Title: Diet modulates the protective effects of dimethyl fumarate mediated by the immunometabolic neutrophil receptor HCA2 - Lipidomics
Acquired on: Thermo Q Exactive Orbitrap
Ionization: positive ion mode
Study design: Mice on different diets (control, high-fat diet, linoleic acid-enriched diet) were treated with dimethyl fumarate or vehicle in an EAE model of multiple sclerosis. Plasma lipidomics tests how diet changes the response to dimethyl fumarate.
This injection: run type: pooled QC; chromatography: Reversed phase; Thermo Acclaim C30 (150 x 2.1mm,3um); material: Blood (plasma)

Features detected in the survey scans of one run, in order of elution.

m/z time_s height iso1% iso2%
577.5187 1265 3.0e8 38 9
881.7561 1265 2.2e8 62 19
603.5343 1265 1.9e8 44 10
1740.5227 1265 4.6e7 147 82
1735.5688 1265 4.3e7 - -
1761.5839 1265 2.5e7 - -
1766.5378 1265 2.4e7 114 -
1573.3854 1265 1.4e7 - -
1155.0784 1265 1.0e7 - -
859.7754 1265 8.6e6 80 -
1792.5525 1265 8.1e6 122 -
850.7865 1268 7.0e8 59 19
928.8312 1268 1.5e8 64 -
907.7710 1268 9.9e7 68 22
824.7702 1268 7.7e7 63 17
855.7414 1268 6.5e7 58 17
551.5031 1268 4.7e7 38 8
1715.5110 1268 3.0e7 - -
629.5502 1268 1.0e7 42 -
829.7257 1268 9.2e6 58 -
1717.5169 1268 8.1e6 - -
1787.5988 1268 7.5e6 - -
949.7442 1268 6.0e6 - -
954.8467 1271 3.2e7 61 -
664.6027 1271 2.6e7 - -
933.7862 1271 2.1e7 65 -
1311.1708 1271 9.9e6 - -
1337.1880 1274 3.1e7 101 53
980.8616 1274 6.0e6 74 -
690.6186 1276 1.3e9 52 13
369.3511 1276 9.5e8 29 4
1363.2047 1276 9.1e8 105 54
695.5726 1276 3.4e8 53 13
1368.1561 1276 9.2e7 105 55
673.5917 1276 4.2e7 51 -
890.8167 1276 3.8e7 63 20
2035.7848 1276 2.5e7 157 -
864.8008 1276 1.8e7 56 13
2040.7376 1276 1.7e7 163 -
916.8315 1276 1.3e7 66 -
287.2727 1276 6.1e6 - -
838.7860 1279 7.9e6 62 22
1389.2182 1282 3.7e7 111 60
1394.1739 1282 9.1e6 - -
904.8331 1284 3.2e8 63 21
878.8177 1284 2.3e8 61 20
930.8481 1284 1.3e8 66 21
716.6339 1284 8.7e7 57 15
909.7878 1284 5.2e7 63 -
721.5891 1284 3.8e7 56 14
883.7727 1284 3.6e7 61 21
605.5504 1284 2.9e7 42 9
704.6338 1284 2.2e7 59 15
935.8033 1284 2.0e7 62 23
383.3667 1284 1.5e7 - -
631.5660 1284 1.3e7 49 -
709.5893 1284 1.1e7 54 -
1582.3731 1284 6.5e6 - -
852.8016 1287 4.3e7 58 18
1314.1909 1287 3.3e7 - -
956.8632 1287 1.8e7 59 -
1339.2018 1287 1.7e7 95 -
579.5348 1287 1.2e7 39 -
675.6077 1287 7.2e6 56 22
857.7570 1287 6.5e6 61 -
982.8783 1287 5.9e6 58 -
1344.1566 1287 5.6e6 86 -
1289.1892 1290 2.8e8 97 47
1937.7709 1290 4.4e7 140 104
1294.1435 1290 2.3e7 93 48
1942.7216 1290 1.2e7 168 -
397.3822 1290 7.9e6 27 -
1272.1588 1290 6.8e6 87 51
369.3513 1293 9.3e8 30 4
1315.2046 1293 9.2e8 98 49
666.6185 1293 9.2e8 51 13
671.5728 1293 1.9e8 49 -
1320.1569 1293 8.1e7 99 49
1963.7859 1293 6.4e7 148 -
1017.9361 1293 6.0e7 79 34
1911.7550 1293 2.5e7 135 103
1968.7368 1293 2.1e7 152 -
1298.1776 1293 1.6e7 97 -
1238.1588 1293 1.3e7 - -
649.5917 1293 1.1e7 60 -
719.6514 1293 5.8e6 35 -
287.2728 1293 5.5e6 - -
1341.2178 1296 1.4e8 103 49
692.6335 1296 1.1e8 54 13
1989.7998 1296 1.0e7 134 96
918.8479 1296 6.2e6 68 -
892.8322 1296 5.4e6 55 -
697.5887 1298 5.0e7 51 14
1346.1722 1298 2.5e7 100 53
1329.2187 1298 2.3e7 102 -
1367.2334 1298 1.8e7 105 52
383.3667 1298 1.4e7 31 -
862.8222 1298 7.9e6 58 19
1355.2341 1298 7.2e6 93 49
1994.7531 1298 7.0e6 136 -
